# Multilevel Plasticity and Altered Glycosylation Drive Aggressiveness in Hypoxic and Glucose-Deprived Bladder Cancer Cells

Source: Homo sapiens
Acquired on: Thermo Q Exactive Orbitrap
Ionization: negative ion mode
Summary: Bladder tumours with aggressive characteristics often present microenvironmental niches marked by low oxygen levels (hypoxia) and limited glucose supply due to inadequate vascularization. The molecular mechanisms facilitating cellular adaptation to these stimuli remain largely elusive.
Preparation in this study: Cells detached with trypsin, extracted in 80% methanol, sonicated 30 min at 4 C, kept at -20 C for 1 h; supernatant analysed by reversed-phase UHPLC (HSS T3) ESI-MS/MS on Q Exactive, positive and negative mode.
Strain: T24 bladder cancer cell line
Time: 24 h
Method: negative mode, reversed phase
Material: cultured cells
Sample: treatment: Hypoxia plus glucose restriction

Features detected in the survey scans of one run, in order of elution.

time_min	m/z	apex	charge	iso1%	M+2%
6.05	333.793	5.3e4	-	-	-
6.07	192.959	3.8e5	-	-	-
6.07	226.971	1.2e5	-	-	-
6.07	255.161	8.9e4	-	-	-
6.07	321.874	6.6e4	-	-	-
6.07	117.018	6.1e4	-	-	-
6.09	161.884	1.3e5	-	-	-
6.09	253.145	7.7e4	-	-	-
6.09	187.942	7.6e4	-	-	-
6.09	264.874	6.0e4	-	-	-
6.11	405.865	9.7e4	-	-	-
6.11	251.166	8.6e4	-	-	-
6.11	311.859	7.5e4	-	-	-
6.11	369.843	6.3e4	-	-	-
6.11	99.008	5.7e4	-	-	-
6.13	175.968	5.6e5	-	-	-
6.13	223.101	4.8e5	-	-	-
6.13	239.129	2.9e5	-	-	-
6.13	114.988	2.4e5	-	-	-
6.13	215.165	9.2e4	-	-	-
6.13	378.846	8.8e4	-	-	-
6.13	518.833	7.7e4	-	-	-
6.13	243.904	6.2e4	-	-	-
6.13	353.895	6.1e4	-	-	-
6.13	211.908	5.6e4	-	-	-
6.13	332.795	5.3e4	-	-	-
6.13	160.982	5.3e4	-	-	-
6.15	140.985	4.3e5	-	-	-
6.15	227.202	2.1e5	-	-	-
6.15	416.303	9.3e4	-	-	-
6.15	192.950	8.6e4	-	-	-
6.18	395.245	1.4e5	-	-	-
6.18	129.019	5.1e4	-	-	-
6.18	192.910	5.0e4	-	-	-
6.20	267.161	9.1e4	-	-	-
6.20	186.873	5.8e4	-	-	-
6.20	289.039	5.1e4	-	-	-
6.22	237.887	4.6e5	-	-	-
6.22	193.877	1.8e5	-	-	-
6.22	316.870	6.3e4	-	-	-
6.24	338.895	8.0e4	-	-	-
6.26	336.881	2.3e5	-	-	-
6.26	247.873	2.2e5	-	-	-
6.26	176.961	1.9e5	-	-	-
6.26	309.172	1.6e5	-	-	-
6.26	150.946	1.4e5	-	-	-
6.26	274.892	1.0e5	-	-	-
6.26	467.836	9.1e4	-	-	-
6.26	289.939	8.7e4	-	-	-
6.26	182.885	5.7e4	-	-	-
6.29	175.959	5.5e5	-	-	-
6.29	369.873	1.2e5	-	-	-
6.29	326.852	8.5e4	-	-	-
6.29	121.906	6.5e4	-	-	-
6.29	187.929	6.3e4	-	-	-
6.29	162.939	6.1e4	-	-	-
6.29	451.862	5.6e4	-	-	-
6.29	144.923	5.6e4	-	-	-
6.31	178.949	3.7e5	-	-	-
6.31	202.009	2.2e5	-	-	-
6.31	372.902	1.8e5	-	-	-
6.31	324.865	1.3e5	-	-	-
6.31	213.150	1.0e5	-	-	-
6.31	190.935	8.5e4	-	-	-
6.31	194.956	6.7e4	-	-	-
6.31	161.948	5.1e4	-	-	-
6.33	194.082	9.4e4	-	-	-
6.33	187.869	8.9e4	-	-	-
6.33	134.914	5.5e4	-	-	-
6.33	392.851	5.5e4	-	-	-
6.35	512.301	2.1e5	-	-	-
6.35	308.770	5.3e4	-	-	-
6.37	149.887	8.8e4	-	-	-
6.40	239.914	1.7e5	-	-	-
6.40	389.893	8.4e4	-	-	-
6.40	502.860	5.6e4	-	-	-
6.40	130.965	5.2e4	-	-	-
6.42	253.218	2.8e5	-	-	-
6.42	442.319	1.4e5	-	-	-
6.42	362.875	8.1e4	-	-	-
6.42	249.870	8.0e4	-	-	-
6.42	310.932	7.2e4	-	-	-
6.42	185.082	7.2e4	-	-	-
6.42	173.957	7.1e4	-	-	-
6.42	256.839	6.6e4	-	-	-
6.42	114.001	6.1e4	-	-	-
6.42	716.525	5.6e4	-	-	-
6.44	181.900	1.1e5	-	-	-
6.44	101.924	5.3e4	-	-	-
6.44	148.942	5.2e4	-	-	-
6.46	176.961	2.0e5	-	-	-
6.46	431.185	1.9e5	-	-	-
6.48	211.134	4.0e5	-	-	-
6.48	148.949	3.3e5	-	-	-
6.48	201.150	1.1e5	-	-	-
6.48	305.918	9.2e4	-	-	-
6.48	214.891	8.8e4	-	-	-
6.48	218.882	5.3e4	-	-	-
6.48	169.887	5.0e4	-	-	-
6.51	235.171	3.5e5	-	-	-
